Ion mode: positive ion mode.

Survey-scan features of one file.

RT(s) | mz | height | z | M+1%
8 | 135.946 | 3.0e1 | - | -
13 | 135.948 | 3.4e1 | - | -
16 | 186.960 | 4.8e1 | - | -
17 | 145.931 | 3.7e1 | - | -
23 | 145.932 | 3.5e1 | - | -
24 | 145.936 | 4.4e1 | - | -
31 | 118.944 | 4.2e1 | - | -
32 | 182.971 | 3.3e1 | - | -
34 | 135.947 | 3.5e1 | - | -
36 | 145.931 | 4.0e1 | - | -
37 | 158.003 | 6.0e1 | - | -
38 | 186.957 | 4.3e1 | - | -
40 | 112.113 | 6.8e1 | - | -
42 | 129.141 | 8.1e1 | - | -
43 | 415.879 | 9.0e1 | - | -
43 | 133.002 | 6.1e1 | - | -
43 | 130.019 | 5.0e1 | - | -
43 | 598.849 | 4.8e1 | - | -
43 | 916.783 | 3.6e1 | 1 | 68
43 | 452.896 | 3.5e1 | - | -
43 | 576.832 | 3.0e1 | - | -
43 | 528.881 | 9.7e1 | - | -
43 | 284.927 | 8.1e1 | - | -
43 | 100.027 | 7.8e1 | - | -
43 | 270.949 | 7.6e1 | - | -
43 | 900.806 | 7.4e1 | - | -
43 | 466.881 | 7.0e1 | - | -
43 | 512.891 | 6.7e1 | - | -
43 | 296.947 | 6.3e1 | - | -
43 | 702.807 | 6.2e1 | - | -
43 | 401.903 | 6.0e1 | - | -
43 | 898.809 | 5.8e1 | - | -
43 | 628.866 | 5.5e1 | - | -
43 | 784.823 | 5.3e1 | - | -
43 | 660.842 | 5.2e1 | - | -
43 | 768.839 | 4.9e1 | - | -
43 | 446.871 | 4.4e1 | - | -
43 | 156.019 | 3.8e1 | - | -
43 | 774.820 | 3.3e1 | - | -
43 | 516.876 | 3.3e1 | - | -
43 | 232.927 | 3.1e1 | - | -
43 | 903.792 | 3.0e1 | - | -
43 | 729.826 | 3.0e1 | - | -
44 | 399.911 | 1.1e2 | - | -
44 | 412.926 | 1.0e2 | - | -
44 | 559.859 | 9.1e1 | - | -
44 | 110.267 | 7.7e1 | - | -
44 | 241.985 | 7.5e1 | - | -
44 | 263.937 | 6.7e1 | - | -
44 | 786.826 | 6.6e1 | - | -
44 | 269.951 | 6.5e1 | - | -
44 | 110.314 | 6.4e1 | - | -
44 | 588.821 | 6.4e1 | - | -
44 | 402.908 | 6.3e1 | - | -
44 | 513.892 | 5.4e1 | - | -
44 | 105.005 | 5.2e1 | - | -
44 | 800.796 | 5.0e1 | - | -
44 | 785.821 | 4.6e1 | - | -
44 | 772.829 | 4.4e1 | - | -
44 | 222.911 | 4.4e1 | - | -
44 | 769.842 | 4.2e1 | - | -
44 | 123.044 | 8.8e1 | - | -
44 | 344.875 | 7.6e1 | - | -
44 | 149.957 | 5.2e1 | - | -
44 | 265.935 | 5.0e1 | - | -
44 | 460.862 | 4.6e1 | - | -
44 | 356.931 | 3.6e1 | - | -
44 | 788.818 | 3.2e1 | - | -
45 | 329.901 | 4.8e1 | - | -
45 | 474.836 | 4.7e1 | - | -
45 | 431.860 | 4.7e1 | - | -
47 | 1142.417 | 1.1e2 | - | -
47 | 207.898 | 9.9e1 | - | -
48 | 984.503 | 6.6e1 | - | -
51 | 174.895 | 7.6e1 | - | -
51 | 131.057 | 5.6e1 | - | -
51 | 104.404 | 3.8e1 | - | -
51 | 105.113 | 9.8e1 | - | -
51 | 104.360 | 7.8e1 | - | -
51 | 120.067 | 3.4e1 | - | -
52 | 102.056 | 8.1e1 | - | -
52 | 214.061 | 7.9e1 | - | -
53 | 605.024 | 4.0e1 | - | -
53 | 455.120 | 5.3e1 | - | -
53 | 301.047 | 4.2e1 | - | -
55 | 191.108 | 4.8e1 | - | -
55 | 258.117 | 4.8e1 | - | -
55 | 265.023 | 4.4e1 | - | -
55 | 247.056 | 3.5e1 | - | -
56 | 263.091 | 1.1e2 | - | -
56 | 476.164 | 1.0e2 | - | -
56 | 163.063 | 8.5e1 | - | -
56 | 738.157 | 8.2e1 | - | -
56 | 225.017 | 4.8e1 | - | -
56 | 115.039 | 4.5e1 | - | -
56 | 462.189 | 3.9e1 | - | -
56 | 671.099 | 3.7e1 | 1 | 41
56 | 176.107 | 3.2e1 | - | -
56 | 1150.218 | 9.8e1 | - | -
56 | 177.046 | 7.7e1 | - | -
